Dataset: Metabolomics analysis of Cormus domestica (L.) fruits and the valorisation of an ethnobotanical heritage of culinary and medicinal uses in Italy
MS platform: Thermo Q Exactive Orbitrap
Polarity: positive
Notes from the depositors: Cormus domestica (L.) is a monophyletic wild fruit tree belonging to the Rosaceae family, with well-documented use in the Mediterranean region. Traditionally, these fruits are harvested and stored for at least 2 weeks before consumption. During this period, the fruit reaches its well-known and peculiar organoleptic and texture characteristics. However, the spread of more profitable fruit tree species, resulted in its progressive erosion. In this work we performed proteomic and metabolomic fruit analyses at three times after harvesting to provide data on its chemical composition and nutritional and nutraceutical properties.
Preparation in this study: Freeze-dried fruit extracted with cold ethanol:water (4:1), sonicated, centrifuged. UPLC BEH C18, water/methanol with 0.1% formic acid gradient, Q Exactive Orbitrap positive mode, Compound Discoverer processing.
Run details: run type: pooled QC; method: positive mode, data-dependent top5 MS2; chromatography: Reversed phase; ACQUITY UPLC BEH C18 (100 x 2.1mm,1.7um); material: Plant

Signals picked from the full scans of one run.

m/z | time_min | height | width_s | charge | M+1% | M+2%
174.988 | 13.18 | 6.4e5 | 16 | - | - | -
102.099 | 13.20 | 2.1e6 | 139 | - | - | -
318.871 | 13.21 | 1.0e6 | 12 | - | - | -
294.904 | 13.21 | 8.5e5 | 14 | - | - | -
320.869 | 13.21 | 7.6e5 | 13 | - | - | -
292.908 | 13.22 | 1.0e6 | 14 | - | - | -
171.950 | 13.22 | 9.8e5 | 10 | - | - | -
173.947 | 13.22 | 8.9e5 | 5 | - | - | -
370.924 | 13.22 | 8.2e5 | 6 | - | - | -
316.874 | 13.22 | 7.1e5 | 8 | - | - | -
162.950 | 13.24 | 5.9e6 | 7 | 1 | 18 | 90
216.999 | 13.24 | 4.4e6 | 5 | - | - | -
249.025 | 13.24 | 2.4e6 | 5 | - | - | -
166.946 | 13.24 | 1.9e6 | 8 | - | - | -
130.923 | 13.24 | 1.6e6 | 6 | - | - | -
214.989 | 13.24 | 1.4e6 | 4 | - | - | -
132.920 | 13.24 | 1.4e6 | 6 | - | - | -
166.002 | 13.24 | 1.1e6 | 4 | - | - | -
235.010 | 13.24 | 9.9e5 | 4 | - | - | -
194.975 | 13.24 | 8.5e5 | 14 | - | - | -
196.973 | 13.24 | 7.5e5 | 5 | - | - | -
238.956 | 13.24 | 7.4e5 | 3 | - | - | -
168.942 | 13.24 | 7.0e5 | 5 | - | - | -
154.955 | 13.25 | 2.6e6 | 4 | - | - | -
156.954 | 13.25 | 1.6e6 | 5 | - | - | -
161.950 | 13.25 | 1.4e6 | 3 | - | - | -
149.019 | 13.25 | 6.7e5 | 9 | - | - | -
315.875 | 13.25 | 5.8e5 | 4 | - | - | -
143.999 | 13.26 | 3.3e6 | 12 | - | - | -
199.974 | 13.26 | 6.0e5 | 8 | - | - | -
141.951 | 13.27 | 6.3e6 | 9 | - | - | -
96.953 | 13.27 | 4.1e6 | 8 | - | - | -
180.979 | 13.27 | 3.8e6 | 10 | - | - | -
269.911 | 13.27 | 3.8e6 | 7 | - | - | -
271.909 | 13.27 | 1.8e6 | 7 | - | - | -
310.924 | 13.27 | 1.7e6 | 5 | - | - | -
293.877 | 13.27 | 1.6e6 | 7 | - | - | -
295.875 | 13.27 | 1.4e6 | 6 | - | - | -
312.923 | 13.27 | 1.3e6 | 5 | - | - | -
154.976 | 13.27 | 1.3e6 | 8 | - | - | -
176.025 | 13.27 | 1.3e6 | 11 | - | - | -
325.903 | 13.27 | 1.2e6 | 6 | - | - | -
327.900 | 13.27 | 1.1e6 | 6 | - | - | -
297.873 | 13.27 | 9.1e5 | 8 | - | - | -
161.914 | 13.27 | 8.9e5 | 10 | - | - | -
237.884 | 13.27 | 8.1e5 | 7 | - | - | -
301.937 | 13.27 | 7.7e5 | 5 | - | - | -
247.880 | 13.27 | 7.5e5 | 5 | - | - | -
278.898 | 13.27 | 7.0e5 | 5 | - | - | -
249.878 | 13.27 | 6.6e5 | 5 | - | - | -
122.961 | 13.27 | 6.5e5 | 7 | - | - | -
280.897 | 13.27 | 5.9e5 | 5 | - | - | -
157.978 | 13.29 | 2.6e6 | 16 | - | - | -
103.955 | 13.29 | 2.6e6 | 13 | - | - | -
182.977 | 13.29 | 1.7e6 | 9 | - | - | -
105.954 | 13.29 | 1.2e6 | 12 | - | - | -
143.033 | 13.29 | 1.1e6 | 4 | - | - | -
287.990 | 13.29 | 8.9e5 | 12 | - | - | -
88.968 | 13.29 | 8.8e5 | 28 | - | - | -
244.878 | 13.29 | 8.0e5 | 6 | - | - | -
190.004 | 13.29 | 7.8e5 | 13 | - | - | -
266.925 | 13.29 | 7.3e5 | 5 | - | - | -
100.932 | 13.29 | 6.8e5 | 23 | - | - | -
296.909 | 13.29 | 5.8e5 | 5 | - | - | -
112.966 | 13.30 | 6.1e6 | 20 | - | - | -
114.964 | 13.30 | 2.9e6 | 22 | - | - | -
140.068 | 13.30 | 2.2e6 | 16 | - | - | -
156.042 | 13.30 | 1.2e6 | 9 | - | - | -
219.026 | 13.31 | 1.1e6 | 11 | - | - | -
171.943 | 13.31 | 5.5e5 | 5 | - | - | -
302.922 | 13.34 | 5.6e5 | 10 | - | - | -
115.039 | 13.35 | 1.2e6 | 7 | - | - | -
280.995 | 13.35 | 9.3e5 | 16 | - | - | -
285.000 | 13.35 | 7.0e5 | 27 | - | - | -
182.023 | 13.36 | 1.4e6 | 11 | 1 | 17 | -
175.988 | 13.38 | 2.3e6 | 25 | - | - | -
149.997 | 13.38 | 1.4e6 | 14 | - | - | -
119.987 | 13.38 | 1.1e6 | 18 | - | - | -
168.008 | 13.39 | 7.1e5 | 20 | - | - | -
194.007 | 13.39 | 6.2e5 | 14 | - | - | -
143.034 | 13.40 | 1.6e6 | 7 | - | - | -
145.990 | 13.43 | 1.3e6 | 38 | - | - | -
171.033 | 13.45 | 2.4e6 | 25 | - | - | -
172.032 | 13.45 | 2.3e6 | 25 | 1 | 7 | 71
161.981 | 13.46 | 1.6e6 | 35 | - | - | -
191.972 | 13.46 | 1.4e6 | 43 | - | - | -
164.977 | 13.47 | 6.1e5 | 37 | - | - | -
148.953 | 13.49 | 5.0e6 | 6 | - | - | -
157.963 | 13.49 | 4.9e6 | 5 | - | - | -
162.958 | 13.49 | 3.5e6 | 10 | - | - | -
159.961 | 13.49 | 2.1e6 | 6 | - | - | -
150.951 | 13.49 | 2.1e6 | 6 | - | - | -
143.034 | 13.49 | 1.9e6 | 5 | - | - | -
145.954 | 13.49 | 1.5e6 | 10 | - | - | -
166.964 | 13.49 | 1.2e6 | 12 | - | - | -
127.034 | 13.49 | 8.3e5 | 9 | - | - | -
152.969 | 13.49 | 7.9e5 | 5 | - | - | -
186.958 | 13.49 | 7.8e5 | 4 | - | - | -
161.961 | 13.49 | 7.5e5 | 10 | - | - | -
295.875 | 13.49 | 7.1e5 | 9 | - | - | -
178.963 | 13.49 | 6.3e5 | 42 | - | - | -
149.972 | 13.49 | 6.2e5 | 11 | - | - | -
141.002 | 13.51 | 8.2e5 | 38 | - | - | -
143.999 | 13.51 | 5.9e5 | 7 | - | - | -
269.247 | 13.53 | 1.1e6 | 55 | - | - | -
104.963 | 13.56 | 5.1e6 | 41 | - | - | -
701.493 | 13.56 | 1.4e6 | 4 | - | - | -
418.783 | 13.56 | 1.1e6 | 6 | 2 | 57 | -
184.989 | 13.56 | 1.0e6 | 37 | - | - | -
396.801 | 13.56 | 6.9e5 | 7 | - | - | -
340.259 | 13.56 | 6.4e5 | 10 | - | - | -
141.958 | 13.60 | 7.0e6 | 3 | - | - | -
148.976 | 13.60 | 9.2e5 | 21 | - | - | -
143.034 | 13.65 | 2.2e6 | 10 | - | - | -
123.964 | 13.76 | 3.7e6 | 6 | - | - | -
143.034 | 13.77 | 2.5e6 | 8 | 1 | 7 | -
297.279 | 13.79 | 9.4e5 | 53 | - | - | -
105.963 | 13.85 | 7.3e5 | 5 | - | - | -
126.937 | 13.87 | 5.6e5 | 7 | - | - | -
148.976 | 13.88 | 1.3e6 | 6 | - | - | -
189.980 | 13.88 | 8.6e5 | 3 | - | - | -
190.979 | 13.88 | 7.7e5 | 4 | - | - | -
143.034 | 13.92 | 2.2e6 | 20 | - | - | -
146.944 | 13.94 | 5.6e5 | 6 | - | - | -
148.976 | 13.95 | 8.2e5 | 4 | - | - | -
139.953 | 13.98 | 4.3e6 | 3 | - | - | -
102.970 | 13.98 | 3.9e6 | 53 | - | - | -
157.963 | 13.98 | 3.6e6 | 3 | - | - | -
171.979 | 13.98 | 2.3e6 | 3 | - | - | -
141.951 | 13.98 | 1.9e6 | 3 | - | - | -
120.981 | 13.98 | 1.9e6 | 35 | - | - | -
159.962 | 13.98 | 1.6e6 | 3 | - | - | -
166.964 | 13.98 | 1.2e6 | 3 | - | - | -
173.977 | 13.98 | 1.1e6 | 3 | - | - | -
180.979 | 13.98 | 9.5e5 | 3 | - | - | -
189.980 | 13.98 | 8.3e5 | 3 | - | - | -
143.034 | 14.28 | 2.1e6 | 5 | - | - | -
120.981 | 14.29 | 1.8e6 | 12 | - | - | -
143.034 | 14.32 | 2.2e6 | 4 | - | - | -
143.034 | 14.39 | 2.0e6 | 27 | - | - | -
120.981 | 14.75 | 1.5e6 | 24 | - | - | -
